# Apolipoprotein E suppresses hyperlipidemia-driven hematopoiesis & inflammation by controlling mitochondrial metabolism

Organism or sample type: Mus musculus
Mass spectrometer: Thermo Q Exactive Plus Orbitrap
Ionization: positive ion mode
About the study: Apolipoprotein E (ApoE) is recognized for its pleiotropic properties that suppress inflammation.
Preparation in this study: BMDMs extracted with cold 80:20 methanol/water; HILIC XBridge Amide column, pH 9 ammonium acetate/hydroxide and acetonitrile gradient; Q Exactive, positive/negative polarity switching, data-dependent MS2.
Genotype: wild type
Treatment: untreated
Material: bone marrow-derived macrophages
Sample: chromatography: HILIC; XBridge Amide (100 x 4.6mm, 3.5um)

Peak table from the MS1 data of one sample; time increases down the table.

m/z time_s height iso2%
241.1181 475 1.0e5 -
196.0067 475 9.7e4 -
156.1011 475 9.3e4 -
155.0813 475 7.7e4 -
300.2011 475 7.6e4 -
187.0963 475 7.2e4 -
145.1082 477 1.5e6 -
132.0977 477 8.1e5 -
132.0856 477 1.7e5 -
200.0076 477 1.6e5 -
211.9840 477 1.4e5 -
194.0094 477 1.2e5 -
69.0448 477 1.2e5 -
272.1854 477 1.0e5 -
318.1906 477 9.4e4 -
213.1232 477 7.9e4 -
161.0918 477 6.2e4 -
201.0731 478 8.5e5 -
196.1177 478 3.0e5 -
138.0548 478 2.6e5 -
135.0026 478 1.5e5 -
229.1543 478 1.5e5 -
179.0911 478 1.4e5 -
117.0739 478 6.8e4 -
186.0579 480 1.4e6 -
175.1075 480 9.3e5 -
106.0862 480 7.4e5 -
104.0705 480 7.0e5 -
309.1262 480 6.7e5 -
190.1071 480 5.8e5 -
74.0964 480 5.6e5 -
114.0662 480 5.1e5 -
391.0717 480 3.8e5 -
337.1419 480 3.5e5 -
310.1308 480 3.4e5 -
217.0471 480 3.1e5 -
259.1650 480 2.5e5 -
146.1175 480 2.2e5 -
198.0524 480 2.0e5 -
217.1181 480 2.0e5 -
113.1072 480 2.0e5 -
151.0571 480 1.9e5 -
88.0756 480 1.7e5 -
244.0789 480 1.5e5 -
158.1538 480 1.5e5 -
141.0657 480 1.5e5 -
297.1302 480 1.4e5 -
185.0210 480 1.4e5 -
410.1372 480 1.4e5 -
364.1416 480 1.3e5 -
194.1021 480 1.3e5 -
189.1230 480 1.2e5 -
192.1228 480 1.1e5 -
283.1146 480 1.1e5 -
413.0536 480 1.1e5 -
214.9426 480 1.1e5 -
136.0967 480 9.1e4 -
200.1279 480 8.6e4 -
131.1179 482 7.6e5 -
375.0978 482 6.4e5 -
281.0895 482 6.0e5 -
152.0704 482 4.3e5 -
402.0972 482 3.7e5 -
102.0549 482 3.2e5 -
331.0604 482 3.2e5 -
261.1443 482 3.2e5 -
202.0708 482 2.9e5 -
304.0609 482 2.9e5 -
155.1177 482 2.9e5 -
224.0946 482 2.9e5 -
174.0759 482 2.4e5 -
359.1238 482 2.3e5 -
150.0519 482 2.2e5 -
278.1053 482 2.1e5 -
226.0473 482 1.9e5 -
100.0756 482 1.8e5 -
210.0525 482 1.8e5 -
288.0870 482 1.7e5 -
260.0530 482 1.7e5 -
134.0809 482 1.5e5 -
127.0501 482 1.4e5 -
186.1122 482 1.4e5 -
138.0660 482 1.4e5 -
221.0917 482 1.4e5 -
295.1315 482 1.3e5 -
274.1645 482 1.3e5 -
315.0855 482 1.2e5 -
230.9162 482 1.2e5 -
350.1104 482 1.2e5 -
194.0785 482 1.0e5 -
248.1695 482 1.0e5 -
158.1650 483 7.1e5 -
129.1385 483 6.9e5 -
182.1021 483 6.1e5 -
168.0627 483 4.0e5 -
165.0756 483 3.2e5 -
184.0368 483 2.8e5 -
150.0645 483 2.5e5 -
211.2730 483 2.4e5 -
132.0882 483 2.4e5 -
